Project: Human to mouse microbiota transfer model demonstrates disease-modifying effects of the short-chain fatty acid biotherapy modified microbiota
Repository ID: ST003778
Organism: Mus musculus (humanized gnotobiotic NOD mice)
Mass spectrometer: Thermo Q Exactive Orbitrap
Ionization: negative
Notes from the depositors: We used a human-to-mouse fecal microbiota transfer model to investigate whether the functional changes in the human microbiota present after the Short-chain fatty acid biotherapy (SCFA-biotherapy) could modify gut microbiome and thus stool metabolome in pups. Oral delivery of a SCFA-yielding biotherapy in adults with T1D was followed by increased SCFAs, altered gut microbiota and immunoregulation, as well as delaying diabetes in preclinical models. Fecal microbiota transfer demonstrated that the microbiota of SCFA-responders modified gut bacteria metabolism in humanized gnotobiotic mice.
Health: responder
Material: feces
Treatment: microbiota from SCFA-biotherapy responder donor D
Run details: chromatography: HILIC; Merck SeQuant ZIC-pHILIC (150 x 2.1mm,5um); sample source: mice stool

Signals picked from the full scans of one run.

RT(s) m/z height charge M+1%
186 493.3347 1.3e7 1 32
186 566.4784 4.9e6 - -
186 653.5093 3.9e6 1 45
187 465.3036 4.7e7 1 31
187 491.3191 8.3e6 1 37
187 479.3190 6.9e6 1 34
187 552.4628 5.8e6 1 36
188 639.4944 7.0e6 1 43
188 475.2880 6.6e6 1 41
188 593.4778 4.3e6 1 50
189 477.3037 1.2e7 1 33
189 575.4670 5.8e6 1 38
190 507.3134 8.2e6 1 36
191 509.3281 4.5e6 - -
191 577.4822 3.8e6 - -
192 567.4629 3.5e6 1 50
193 365.3418 4.2e6 1 22
193 339.3264 4.1e6 - -
194 549.3194 4.6e6 - -
195 481.2982 8.5e6 1 39
195 445.3317 3.3e6 - -
196 309.2797 2.9e7 - -
196 535.3033 4.6e6 - -
196 337.3108 6.2e6 - -
198 493.2927 1.6e7 1 32
198 310.2831 6.8e6 - -
198 537.3188 3.6e6 - -
199 327.2326 1.5e8 1 22
199 283.2645 1.4e8 1 24
199 329.2485 7.9e7 1 25
199 307.2644 1.0e7 - -
199 331.2643 9.4e6 - -
199 311.2953 9.2e6 1 35
199 495.3086 6.8e6 - -
199 281.2157 6.3e6 - -
199 297.2796 3.9e6 - -
201 211.1337 5.7e6 - -
201 552.3361 4.8e6 - -
201 483.2731 4.5e6 - -
201 469.2554 4.0e6 - -
202 302.2204 7.9e6 - -
202 453.2616 3.7e6 - -
202 311.1682 3.7e6 - -
203 281.2483 1.1e9 1 21
204 279.2325 2.1e9 1 20
204 303.2327 5.7e7 1 24
204 305.2484 3.8e7 1 25
204 267.2327 2.5e7 - -
204 269.2485 2.3e7 1 26
204 187.0974 4.4e6 - -
204 465.2610 4.2e6 - -
205 281.2804 8.1e6 - -
206 301.2171 3.4e7 - -
206 559.4719 2.2e7 1 34
206 561.4872 1.9e7 - -
206 563.5019 9.4e6 - -
206 635.5228 8.3e6 - -
206 309.2222 7.0e6 - -
206 295.2638 6.2e6 - -
206 491.2773 4.5e6 - -
206 257.2390 1.7e7 - -
206 279.2008 1.5e7 - -
206 279.1907 7.6e6 - -
206 633.5078 7.4e6 1 45
206 536.4746 6.9e6 - -
206 343.2275 5.7e6 - -
206 499.1566 4.6e6 - -
207 277.2170 2.4e8 1 20
207 268.2362 6.0e6 - -
208 535.4718 1.0e7 - -
208 265.2167 4.2e6 - -
209 378.1739 2.6e7 1 29
209 254.2205 1.3e7 - -
209 562.4901 8.1e6 - -
209 523.4711 4.6e6 - -
210 392.1532 2.3e7 1 25
210 485.1774 9.1e6 - -
210 275.2015 7.3e6 - -
210 467.2762 6.6e6 - -
211 557.4558 5.1e6 - -
211 497.4565 4.6e6 - -
212 255.2326 8.0e8 1 18
212 241.2170 7.5e8 1 17
212 253.2170 8.4e7 - -
212 293.2118 2.0e7 - -
212 378.1373 1.4e7 - -
212 479.3188 4.5e6 - -
213 521.4556 9.1e6 - -
213 322.1163 7.9e6 - -
213 537.4867 5.8e6 - -
213 269.2118 5.0e6 - -
213 214.1891 4.5e6 - -
213 251.2014 4.5e6 - -
214 227.2013 1.2e8 1 13
214 239.2013 6.0e6 - -
214 241.2591 3.6e6 - -
215 297.2431 1.0e8 1 19
215 295.2276 3.5e7 1 21
215 162.0228 9.1e6 - -
215 322.2746 4.8e6 - -
